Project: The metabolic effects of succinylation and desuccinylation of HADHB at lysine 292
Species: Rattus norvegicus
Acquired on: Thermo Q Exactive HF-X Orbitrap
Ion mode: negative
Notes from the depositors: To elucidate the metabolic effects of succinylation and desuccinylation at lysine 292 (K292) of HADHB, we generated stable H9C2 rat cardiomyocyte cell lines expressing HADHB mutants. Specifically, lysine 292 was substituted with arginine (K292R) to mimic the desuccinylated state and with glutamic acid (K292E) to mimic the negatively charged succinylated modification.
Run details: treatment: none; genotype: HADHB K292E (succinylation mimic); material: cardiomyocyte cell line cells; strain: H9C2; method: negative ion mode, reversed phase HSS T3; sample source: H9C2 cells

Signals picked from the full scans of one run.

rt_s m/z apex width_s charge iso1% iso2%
304 148.0153 2.4e6 4 - - -
304 279.1216 2.1e6 8 - - -
304 257.0583 2.1e6 4 - - -
304 357.2220 1.7e6 5 - - -
304 181.9731 1.7e6 6 - - -
304 192.9444 1.4e6 5 - - -
304 237.1111 1.4e6 4 - - -
304 193.0497 1.4e6 4 - - -
304 262.1707 9.0e5 4 - - -
304 474.2271 8.0e5 6 - - -
304 153.1276 5.6e5 5 - - -
304 322.1655 5.5e5 6 - - -
305 287.1503 1.1e6 6 - - -
305 95.0240 6.2e5 65 - - -
306 164.0167 1.5e6 6 - - -
306 634.2601 1.3e6 9 1 49 -
306 301.0694 7.6e5 6 - - -
306 191.0709 7.3e5 11 - - -
306 96.9759 4.9e5 9 - - -
307 345.1494 2.2e6 7 1 17 -
307 524.2434 2.0e6 5 1 27 -
307 348.1457 1.5e6 4 - - -
307 377.0359 1.4e6 10 - - -
307 490.2248 1.2e6 4 - - -
307 154.9895 3.1e6 4 - - -
307 291.1238 5.0e5 6 - - -
308 139.0752 2.3e6 4 - - -
308 293.0966 1.3e6 4 - - -
308 205.0870 4.9e5 8 - - -
309 149.0597 6.3e6 5 1 9 -
309 265.1078 9.9e5 7 - - -
310 379.0441 1.4e6 4 - - -
310 178.0263 1.3e6 6 - - -
310 392.1200 9.3e5 75 - - -
310 243.1609 8.1e5 7 - - -
310 514.2809 2.0e6 4 - - -
310 415.0655 1.8e6 4 - - -
310 302.1316 1.7e6 4 - - -
310 269.2486 1.0e6 62 - - -
310 335.1766 1.0e6 7 - - -
310 362.1609 9.2e5 3 - - -
310 151.0756 6.7e5 10 - - -
310 257.1755 6.3e5 8 - - -
310 127.0003 6.1e5 7 - - -
310 213.1854 5.4e5 45 - - -
310 144.1100 5.4e5 16 - - -
310 97.0285 5.2e5 72 - - -
311 324.1790 5.8e6 4 1 22 -
311 340.1529 4.3e6 4 1 21 -
311 300.1352 4.0e6 4 - - -
311 264.1573 3.7e6 4 1 24 -
311 225.1486 3.0e6 4 - - -
311 362.1359 2.1e6 3 - - -
311 254.0302 1.7e6 5 - - -
311 307.1118 8.0e5 8 - - -
311 177.0183 6.9e5 4 - - -
311 305.1711 6.5e5 3 - - -
311 136.8618 5.3e5 46 - - -
312 283.1547 1.1e6 10 - - -
312 273.1711 8.1e5 7 - - -
312 102.0186 8.1e5 74 - - -
312 243.1581 6.3e5 14 - - -
313 247.0972 1.4e6 5 - - -
313 336.1274 1.4e6 8 - - -
313 590.2000 9.8e5 5 - - -
313 317.1593 9.1e5 4 - - -
313 122.0237 8.2e5 74 - - -
313 271.1547 7.6e5 15 - - -
313 174.8861 7.6e5 5 - - -
313 283.1163 5.9e5 5 - - -
313 201.1482 5.0e6 4 1 16 -
313 255.0694 5.8e5 4 - - -
314 271.1181 1.1e6 5 - - -
314 258.1529 7.9e5 4 - - -
314 114.0186 6.4e5 75 - - -
314 131.0898 6.2e5 72 - - -
314 257.2395 5.5e5 7 - - -
315 450.1719 3.0e6 3 1 21 -
315 522.2817 1.0e6 7 - - -
315 284.1857 9.2e5 4 - - -
315 313.1118 8.9e5 14 - - -
315 269.1756 6.0e5 8 - - -
315 196.0604 6.0e5 6 - - -
315 459.0917 5.7e5 4 - - -
315 96.9758 5.6e5 13 - - -
315 224.0278 2.6e6 4 - - -
315 329.2327 2.3e6 8 - - -
315 225.1123 2.3e6 7 - - -
315 219.0659 1.1e6 4 - - -
315 253.2173 7.4e5 31 - - -
315 162.8927 5.7e5 53 - - -
315 88.0110 5.4e5 41 - - -
315 509.2843 5.0e5 7 - - -
315 127.0136 4.9e5 30 - - -
316 255.0550 1.7e6 4 - - -
316 165.0545 1.3e6 8 - - -
316 225.0245 1.3e6 4 - - -
316 309.1004 1.2e6 12 - - -
316 292.1593 1.2e6 2 - - -
316 410.1624 8.7e5 8 - - -
316 166.0861 8.5e5 5 - - -
317 241.1078 1.2e6 4 - - -
318 267.1602 2.3e6 5 - - -
318 290.1966 1.5e6 4 - - -
318 153.1276 5.3e5 5 - - -
318 108.9009 5.2e5 8 - - -
318 231.0636 6.1e6 4 1 11 -
318 556.2161 3.5e6 5 1 27 -
318 338.1777 3.4e6 11 1 24 -
318 171.9794 2.8e6 4 - - -
318 344.1888 1.6e6 6 1 29 -
318 207.0190 1.4e6 4 - - -
318 173.9772 1.1e6 4 - - -
318 162.8381 1.1e6 15 - - -
318 207.0658 8.8e5 8 - - -
318 151.0499 6.2e5 6 - - -
318 336.9825 6.1e5 4 - - -
318 330.2358 5.2e5 7 - - -
319 301.0049 1.7e6 4 - - -
319 199.8044 1.2e6 37 - - -
319 257.8189 5.0e5 14 - - -
320 187.1335 3.4e6 5 - - -
320 195.8100 2.2e6 64 - - -
320 265.1077 1.6e6 5 - - -
320 87.0438 1.2e6 4 - - -
320 443.1694 1.1e6 4 - - -
320 159.0445 7.7e5 4 - - -
320 212.9271 7.6e5 72 - - -
320 171.9459 5.9e5 22 - - -
320 255.8217 5.2e5 22 - - -
320 302.5328 5.0e5 27 - - -
321 245.0787 2.8e6 4 - - -
321 251.0940 1.5e6 8 - - -
321 459.2418 1.4e6 7 1 29 53
321 373.1794 1.2e6 6 - - -
321 548.2065 1.2e6 4 - - -
321 127.1119 8.3e5 12 - - -
321 119.0853 7.8e5 3 - - -
322 522.1960 4.9e6 5 1 30 -
322 235.1439 3.6e6 9 1 17 -
322 197.8077 3.1e6 41 - - -
322 239.1286 2.9e6 6 - - -
322 423.2647 2.8e6 8 1 27 -
322 247.0970 1.4e6 4 - - -
322 168.0296 7.2e5 7 - - -
322 221.0347 7.0e5 4 - - -
322 193.0864 5.3e5 7 - - -
322 196.0248 5.2e5 6 - - -
322 344.9779 5.1e5 11 - - -
322 207.1387 6.7e6 4 1 12 -
322 488.2447 2.4e6 8 1 20 -
322 261.1131 2.0e6 5 - - -
322 326.1408 1.4e6 8 - - -
322 218.9615 1.1e6 3 - - -
322 280.1133 7.8e5 6 - - -
322 98.0237 6.9e5 49 - - -
322 220.9590 6.8e5 4 - - -
322 160.9558 6.6e5 3 - - -
322 302.0955 6.5e5 7 - - -
322 158.1258 5.1e5 44 - - -
323 291.1244 4.4e6 5 1 15 -
323 304.1550 2.3e6 4 - - -
323 209.0844 2.2e6 10 1 21 -
323 179.0698 1.4e6 5 - - -
323 195.1382 9.0e5 5 - - -
323 378.9927 8.1e5 8 - - -
323 233.1172 7.3e5 4 - - -
323 215.1074 6.2e5 4 - - -
323 217.1801 5.9e5 6 - - -
323 189.1127 5.1e5 5 - - -
324 298.9936 2.9e6 4 - - -
324 394.1323 1.5e6 4 - - -
324 273.1278 8.2e5 8 - - -
324 141.0701 7.7e5 4 - - -
324 221.1180 7.0e5 22 - - -
324 163.1116 6.6e5 5 - - -
324 297.1706 6.2e5 31 - - -
324 330.1740 5.7e5 11 - - -
325 338.0477 4.6e6 4 - - -
325 272.0887 2.8e6 4 - - -
325 269.1412 2.5e6 5 - - -
325 179.1073 1.4e6 4 - - -
325 316.9779 5.5e5 19 - - -
326 224.0280 1.3e6 5 - - -
326 277.1446 9.3e5 4 - - -
326 340.1573 8.2e5 4 - - -
326 431.2274 7.9e5 8 - - -
326 188.1001 5.1e5 7 - - -
327 135.0804 6.3e6 4 1 11 -
327 285.1265 3.6e6 10 1 21 -
328 457.2476 6.4e5 8 - - -
328 280.1365 5.1e5 14 - - -
328 447.2817 5.8e6 4 1 42 41
328 509.2842 2.4e6 4 1 39 -
328 471.3244 2.2e6 4 1 41 -
328 180.0295 1.5e6 4 - - -
328 443.1695 1.5e6 4 1 28 -
328 234.1119 9.2e5 3 - - -
328 494.3120 9.0e5 2 - - -
328 177.9122 8.5e5 13 - - -
